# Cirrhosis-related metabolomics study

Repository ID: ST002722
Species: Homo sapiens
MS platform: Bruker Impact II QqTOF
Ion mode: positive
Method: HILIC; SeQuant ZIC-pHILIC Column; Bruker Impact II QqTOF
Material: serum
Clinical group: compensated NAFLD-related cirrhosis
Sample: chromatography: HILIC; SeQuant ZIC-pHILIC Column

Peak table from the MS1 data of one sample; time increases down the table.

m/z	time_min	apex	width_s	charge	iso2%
329.209	24.35	3.9e2	2	-	-
217.037	24.37	5.8e2	8	-	-
73.065	24.38	5.9e2	3	-	-
102.055	24.40	4.4e2	4	-	-
132.103	24.40	6.9e2	9	-	-
72.081	24.40	5.0e2	4	-	-
81.031	24.50	1.0e3	7	-	-
140.069	24.50	4.8e2	5	-	-
175.028	24.51	7.2e2	5	-	-
116.988	24.51	5.4e2	3	-	-
172.990	24.53	6.6e2	8	-	-
163.019	24.54	5.6e2	4	-	-
126.056	24.54	3.8e2	2	-	-
132.103	24.56	4.6e2	3	-	-
163.018	24.59	6.2e2	2	-	-
116.986	24.62	6.4e2	4	-	-
132.103	24.63	7.6e2	7	-	-
175.029	24.63	5.9e2	3	-	-
125.072	24.64	6.8e2	44	-	-
217.039	24.69	7.3e2	14	-	-
126.056	24.74	4.8e2	4	-	-
175.028	24.77	5.3e2	7	-	-
72.081	24.80	4.2e2	3	-	-
128.072	24.81	8.7e2	37	-	-
172.990	24.81	5.8e2	9	-	-
173.986	24.82	8.2e2	9	-	-
73.065	24.83	6.4e2	7	-	-
126.055	24.91	4.3e2	3	-	-
329.210	24.95	5.8e2	4	-	-
217.038	24.95	5.6e2	18	-	-
126.056	24.98	5.0e2	4	-	-
305.967	24.99	6.2e2	7	-	-
140.070	25.01	4.9e2	2	-	-
102.055	25.01	4.5e2	4	-	-
163.019	25.01	7.1e2	21	-	-
203.077	25.01	4.9e2	6	-	-
116.071	25.01	3.9e2	2	-	-
175.029	25.02	6.8e2	10	-	-
172.990	25.03	6.4e2	4	-	-
312.203	25.03	5.0e2	2	-	-
221.088	25.05	5.9e2	6	-	-
173.986	25.06	8.1e2	11	-	-
132.103	25.06	5.1e2	3	-	-
305.965	25.08	4.7e2	3	-	-
163.019	25.13	5.9e2	9	-	-
159.051	25.14	5.1e2	2	-	-
158.997	25.15	5.0e2	2	-	-
221.086	25.15	3.6e2	2	-	-
172.990	25.16	5.3e2	3	-	-
235.049	25.18	3.7e2	4	-	-
305.967	25.20	6.5e2	18	-	-
311.200	25.20	1.3e3	53	-	-
175.029	25.22	7.0e2	12	-	-
73.065	25.24	6.1e2	6	-	-
172.989	25.25	3.8e2	1	-	-
217.039	25.26	6.0e2	11	-	-
329.209	25.27	4.3e2	2	-	-
203.077	25.27	4.7e2	3	-	-
126.056	25.32	6.5e2	4	-	-
81.031	25.32	8.1e2	5	-	-
172.990	25.34	5.7e2	10	-	-
217.038	25.36	6.5e2	5	-	-
158.998	25.36	6.0e2	7	-	-
173.986	25.37	7.1e2	20	-	-
132.103	25.38	4.9e2	3	-	-
201.061	25.40	4.4e2	2	-	-
159.052	25.41	5.2e2	8	-	-
126.056	25.42	6.0e2	3	-	-
221.087	25.45	7.5e2	23	-	-
315.232	25.46	1.0e3	46	-	-
141.040	25.47	5.3e2	3	-	-
116.071	25.49	6.7e2	6	-	-
203.077	25.49	5.5e2	6	-	-
163.019	25.50	6.6e2	17	-	-
158.996	25.52	5.9e2	3	-	-
159.051	25.53	6.9e2	13	-	-
143.055	25.54	7.9e2	58	-	-
175.029	25.56	8.5e2	13	-	-
305.966	25.57	6.5e2	7	-	-
132.102	25.58	6.2e2	5	-	-
82.026	25.59	8.9e2	9	-	-
72.081	25.60	4.9e2	5	-	-
128.072	25.61	8.8e2	64	-	-
102.056	25.61	4.3e2	5	-	-
203.078	25.63	6.8e2	9	-	-
175.028	25.64	5.9e2	8	-	-
329.210	25.64	4.6e2	3	-	-
163.019	25.65	6.5e2	5	-	-
126.056	25.65	6.5e2	9	-	-
158.997	25.69	3.8e2	2	-	-
86.096	25.76	6.6e2	5	-	-
217.038	25.77	6.3e2	9	-	-
73.065	25.80	5.3e2	11	-	-
305.966	25.80	5.2e2	4	-	-
159.051	25.80	6.6e2	4	-	-
173.986	25.82	6.8e2	34	-	-
126.055	25.83	5.8e2	2	-	-
172.990	25.84	6.8e2	4	-	-
140.069	25.86	4.8e2	4	-	-
217.040	25.86	3.5e2	2	-	-
203.077	25.88	8.0e2	8	-	-
73.065	25.88	5.5e2	4	-	-
163.020	25.88	6.3e2	8	-	-
177.008	25.91	4.8e2	3	-	-
175.029	25.92	6.3e2	19	-	-
221.087	25.93	9.4e2	11	-	-
126.056	25.93	5.1e2	6	-	-
305.967	25.96	4.3e2	2	-	-
145.050	25.96	4.1e2	4	-	-
217.040	25.98	5.2e2	5	-	-
104.993	26.00	8.9e2	22	-	-
141.041	26.00	5.3e2	6	-	-
86.097	26.06	4.1e2	3	-	-
163.019	26.06	6.3e2	12	-	-
158.997	26.06	6.2e2	3	-	-
132.103	26.08	6.2e2	12	-	-
158.998	26.12	6.4e2	3	-	-
217.038	26.14	5.8e2	16	-	-
329.211	26.14	4.9e2	7	-	-
191.001	26.14	5.2e2	5	-	-
315.233	26.15	1.1e3	9	-	-
172.991	26.17	5.7e2	3	-	-
221.087	26.17	9.2e2	64	-	-
73.065	26.17	4.3e2	3	-	-
126.056	26.21	5.9e2	7	-	-
128.071	26.24	8.8e2	16	-	-
132.103	26.26	5.7e2	2	-	-
201.061	26.29	7.0e2	9	-	-
163.019	26.31	6.4e2	8	-	-
219.071	26.31	7.3e2	4	-	-
175.029	26.31	4.9e2	6	-	-
305.964	26.33	4.5e2	5	-	-
205.066	26.33	3.7e2	3	-	-
159.051	26.34	8.6e2	13	-	-
329.208	26.37	5.3e2	3	-	-
125.072	26.38	7.1e2	24	-	-
163.020	26.38	5.9e2	7	-	-
158.997	26.39	4.9e2	12	-	-
128.072	26.41	7.7e2	35	-	-
175.029	26.41	6.1e2	13	-	-
73.065	26.42	6.1e2	6	-	-
305.969	26.43	4.5e2	2	-	-
82.027	26.44	8.5e2	37	-	-
329.209	26.50	6.0e2	2	-	-
157.017	26.50	5.7e2	4	-	-
116.986	26.50	3.9e2	3	-	-
219.071	26.55	5.3e2	2	-	-
217.039	26.57	6.7e2	3	-	-
163.019	26.59	6.4e2	7	-	-
132.103	26.61	6.9e2	8	-	-
141.040	26.61	6.2e2	3	-	-
177.008	26.61	5.9e2	5	-	-
191.000	26.61	4.6e2	4	-	-
201.061	26.63	8.5e2	37	-	-
217.039	26.64	5.8e2	4	-	-
172.990	26.68	7.0e2	13	-	-
158.996	26.68	5.3e2	10	-	-
177.008	26.71	4.4e2	4	-	-
161.031	26.72	4.1e2	3	-	-
157.018	26.74	8.6e2	16	-	-
126.056	26.75	4.9e2	10	-	-
163.019	26.76	5.1e2	4	-	-
315.232	26.79	9.6e2	26	-	-
172.990	26.79	6.2e2	4	-	-
219.072	26.80	3.8e2	3	-	-
104.992	26.82	8.0e2	15	-	-
311.200	26.83	1.2e3	36	-	-
173.986	26.88	8.6e2	3	-	-
175.029	26.88	6.1e2	18	-	-
329.211	26.88	4.5e2	5	-	-
141.041	26.90	7.3e2	36	-	-
217.039	26.90	5.5e2	7	-	-
125.072	26.90	6.3e2	22	-	-
305.966	26.92	5.0e2	4	-	-
201.099	26.92	5.5e2	3	-	-
159.051	26.96	9.3e2	21	-	-
158.997	27.00	4.8e2	10	-	-
81.031	27.01	7.3e2	12	-	-
132.103	27.01	5.6e2	5	-	-
329.211	27.01	4.4e2	4	-	-
175.029	27.03	7.1e2	10	-	-
126.056	27.05	6.6e2	12	-	-
145.050	27.06	4.4e2	2	-	-
329.212	27.08	4.3e2	3	-	-
82.026	27.13	9.2e2	6	-	-
157.018	27.15	7.7e2	20	-	-
128.071	27.15	7.6e2	16	-	-
217.039	27.15	6.4e2	5	-	-
315.232	27.16	8.1e2	10	-	-
163.019	27.16	6.2e2	15	-	-
81.031	27.17	6.2e2	4	-	-
132.103	27.18	4.1e2	3	-	-
73.065	27.18	4.5e2	2	-	-
203.077	27.19	9.4e2	32	-	-
201.061	27.19	6.8e2	11	-	-
126.056	27.23	4.3e2	11	-	-
158.997	27.24	7.3e2	7	-	-
157.018	27.26	7.7e2	17	-	-
315.228	27.29	4.0e2	2	-	-
143.055	27.30	1.1e3	14	-	-
125.071	27.33	8.4e2	16	-	-
173.986	27.33	5.5e2	7	-	-
141.041	27.34	8.1e2	2	-	-
217.039	27.35	5.5e2	7	-	-
81.031	27.36	8.0e2	22	-	-
155.107	27.39	6.7e2	13	-	-
311.201	27.39	6.6e2	13	-	-
141.040	27.39	5.2e2	6	-	-
147.114	27.39	4.7e2	4	-	-
169.087	27.40	5.4e2	4	-	-
329.005	27.41	4.5e2	7	-	-
161.097	27.41	4.3e2	5	-	-
177.056	27.42	7.3e2	10	-	-
313.143	27.43	1.1e3	47	-	-
91.055	27.43	6.5e2	6	-	-
222.147	27.43	5.6e2	6	-	-
194.116	27.43	5.3e2	8	-	-
109.102	27.48	4.6e2	5	-	-
663.455	27.50	6.9e2	14	-	-
172.134	27.52	1.0e3	14	-	-
244.191	27.53	6.1e2	7	-	-
214.183	27.53	5.0e2	6	-	-
111.117	27.56	4.2e2	6	-	-
681.485	27.58	7.9e2	38	-	-
329.006	27.58	6.1e2	13	-	-
221.118	27.59	4.4e2	3	-	-
194.115	27.59	4.3e2	3	-	-
327.007	27.62	6.6e2	20	-	-
149.061	27.63	6.6e2	4	-	-
311.199	27.63	5.8e2	8	-	-
95.085	27.63	5.7e2	4	-	-
125.072	27.63	5.6e2	13	-	-
177.056	27.64	8.5e2	14	-	-
169.087	27.64	6.1e2	9	-	-
222.147	27.65	7.0e2	13	-	-
251.181	27.69	6.3e2	15	-	-
161.097	27.69	4.9e2	6	-	-
277.179	27.69	6.8e2	21	-	-
109.101	27.69	6.0e2	3	-	-
211.170	27.70	1.2e3	24	-	-
81.032	27.70	5.7e2	3	-	-
244.191	27.70	4.8e2	3	-	-
123.118	27.70	4.4e2	2	-	-
155.108	27.70	6.6e2	6	-	-
229.180	27.70	6.1e2	6	-	-
149.025	27.73	1.3e3	8	-	-
86.097	27.73	6.7e2	3	-	-
226.182	27.76	4.9e2	3	-	-
205.086	27.78	8.4e2	19	-	-
244.192	27.78	5.3e2	3	-	-
149.060	27.78	4.3e2	5	-	-
155.975	27.80	5.8e2	6	-	-
327.008	27.80	9.1e2	16	-	-
329.005	27.80	7.3e2	17	-	-
222.147	27.80	6.1e2	3	-	-
311.201	27.84	6.3e2	6	-	-
294.207	27.84	4.6e2	7	-	-
73.065	27.85	7.4e2	28	-	-
229.179	27.87	6.3e2	5	-	-
177.056	27.88	9.0e2	31	-	-
155.108	27.89	5.4e2	11	-	-
311.199	27.90	5.8e2	16	-	-
244.191	27.90	5.3e2	12	-	-
132.103	27.92	6.9e2	9	-	-
125.072	27.92	5.9e2	3	-	-
221.118	27.95	4.1e2	4	-	-
432.238	27.97	4.9e2	3	-	-
193.159	27.98	7.7e2	15	-	-
663.457	27.99	5.9e2	10	-	-
222.147	28.02	6.2e2	11	-	-
251.181	28.03	5.5e2	4	-	-
86.097	28.03	4.3e2	10	-	-
229.199	28.05	1.5e3	66	-	-
229.181	28.06	6.8e2	5	-	-
109.102	28.06	5.7e2	17	-	-
131.119	28.06	7.8e2	9	-	-
415.211	28.06	7.0e2	46	-	-
193.159	28.06	6.9e2	5	-	-
205.087	28.10	5.2e2	15	-	-
125.071	28.12	4.4e2	7	-	-
277.178	28.15	4.9e2	11	-	-
315.231	28.19	7.9e2	23	-	-
251.181	28.19	4.8e2	10	-	-
72.081	28.20	3.8e2	3	-	-
681.483	28.22	8.0e2	14	-	-
663.454	28.23	5.5e2	8	-	-
294.952	28.23	8.8e2	24	-	-
193.159	28.23	4.9e2	12	-	-
115.113	28.24	9.9e2	14	-	-
327.007	28.25	6.3e2	8	-	-
329.004	28.26	5.8e2	3	-	-
107.967	28.28	1.2e3	7	-	-
200.165	28.29	1.5e3	70	-	-
681.484	28.31	7.0e2	10	-	-
109.102	28.32	6.4e2	9	-	-
244.190	28.34	5.6e2	9	-	-
663.455	28.34	5.1e2	5	-	-
172.135	28.34	9.5e2	20	-	-
155.108	28.34	8.0e2	30	-	-
226.180	28.38	5.2e2	5	-	-
246.206	28.50	1.8e3	32	-	-
229.197	28.50	1.3e3	7	-	-
122.082	28.50	5.8e2	12	-	-
244.189	28.50	4.2e2	4	-	-
338.341	28.53	1.4e3	33	-	-
359.316	28.53	8.6e2	12	-	-
311.200	28.54	1.3e3	21	-	-
663.456	28.54	6.6e2	7	-	-
268.014	28.56	7.0e2	14	-	-
149.025	28.59	4.8e2	7	-	-
315.232	28.61	1.3e3	12	-	-
681.485	28.61	7.3e2	30	-	-
86.097	28.62	6.9e2	10	-	-
628.377	28.65	6.0e2	11	-	-
79.076	28.66	5.3e2	5	-	-
90.055	28.68	7.2e2	20	-	-
241.004	28.70	4.4e2	3	-	-
758.576	28.70	3.5e2	3	-	-
107.967	28.72	6.4e2	6	-	-
522.949	28.75	6.7e2	10	-	-
229.200	28.77	6.2e2	6	-	-
628.378	28.77	4.9e2	8	-	-
496.343	28.77	4.3e2	6	-	-
149.025	28.77	5.0e2	6	-	-
122.082	28.79	5.8e2	4	-	-
172.133	28.79	4.6e2	3	-	-
103.112	28.81	7.1e2	7	-	-
315.231	28.85	1.3e3	64	-	-
241.003	28.86	5.7e2	4	-	-
166.967	28.87	7.8e2	17	-	-
186.953	28.89	5.6e2	11	-	-
211.170	28.89	4.6e2	5	-	-
102.128	28.92	4.3e2	5	-	-
164.971	28.92	1.4e3	16	-	-
387.941	28.92	7.7e2	15	-	-
125.072	28.92	7.3e2	45	-	-
122.082	28.92	6.6e2	6	-	-
200.165	28.95	6.3e2	16	-	-
149.024	28.95	4.5e2	10	-	-
409.924	28.96	4.8e2	10	-	-
229.199	29.01	7.2e2	11	-	-
107.967	29.10	7.0e2	21	-	-
126.056	29.13	5.0e2	5	-	-
103.112	29.15	5.9e2	13	-	-
403.091	29.16	4.9e2	6	-	-
200.166	29.22	6.6e2	21	-	-
122.098	29.22	5.2e2	7	-	-
104.071	29.23	5.2e2	7	-	-
151.097	29.28	4.4e2	6	-	-
294.951	29.29	1.0e3	68	-	-
229.200	29.34	5.9e2	20	-	-
211.169	29.38	6.0e2	4	-	-
663.455	29.41	7.0e2	45	-	-
121.123	29.42	8.7e2	60	-	-
311.200	29.43	1.2e3	63	-	-
151.097	29.47	5.1e2	14	-	-
403.094	29.47	4.5e2	5	-	-
79.076	29.48	9.3e2	65	-	-
416.215	29.48	6.1e2	7	-	-
107.967	29.49	5.9e2	5	-	-
111.056	29.50	4.3e2	5	-	-
91.055	29.51	4.6e2	3	-	-
135.103	29.53	4.5e2	5	-	-
103.112	29.56	7.3e2	56	-	-
117.103	29.58	4.7e2	5	-	-
205.086	29.59	5.7e2	9	-	-
758.569	29.64	4.1e2	4	-	-
84.081	29.65	5.7e2	7	-	-
128.072	29.65	4.8e2	5	-	-
368.065	29.65	4.4e2	6	-	-
403.093	29.73	6.7e2	13	-	-
229.199	29.74	6.6e2	14	-	-
420.335	29.74	3.7e2	8	-	-
111.056	29.76	5.7e2	9	-	-
151.097	29.77	4.9e2	7	-	-
416.216	29.79	6.2e2	22	-	-
200.164	29.79	5.1e2	10	-	-
522.952	29.80	9.8e2	82	-	-
205.086	29.82	6.4e2	8	-	-
420.332	29.86	5.8e2	7	-	-
128.071	29.93	8.0e2	6	-	-
104.071	29.93	6.7e2	35	-	-
628.372	29.93	4.6e2	5	-	-
114.092	29.95	4.0e2	7	-	-
416.219	29.98	5.8e2	11	-	-
251.990	29.98	5.9e2	12	-	-
315.231	30.00	9.8e2	31	-	-
663.457	30.00	8.2e2	45	-	-
345.205	30.00	4.8e2	10	-	-
136.063	30.01	6.3e2	13	-	-
331.285	30.01	4.6e2	9	-	-
368.066	30.03	6.1e2	8	-	-
79.075	30.05	7.7e2	17	-	-
664.462	30.06	5.2e2	10	-	-
339.344	30.08	5.3e2	12	-	-
114.092	30.09	5.8e2	17	-	-
107.967	30.12	8.2e2	34	-	-
433.241	30.12	6.1e2	11	-	-
121.123	30.12	6.3e2	3	-	-
359.317	30.16	4.5e2	7	-	-
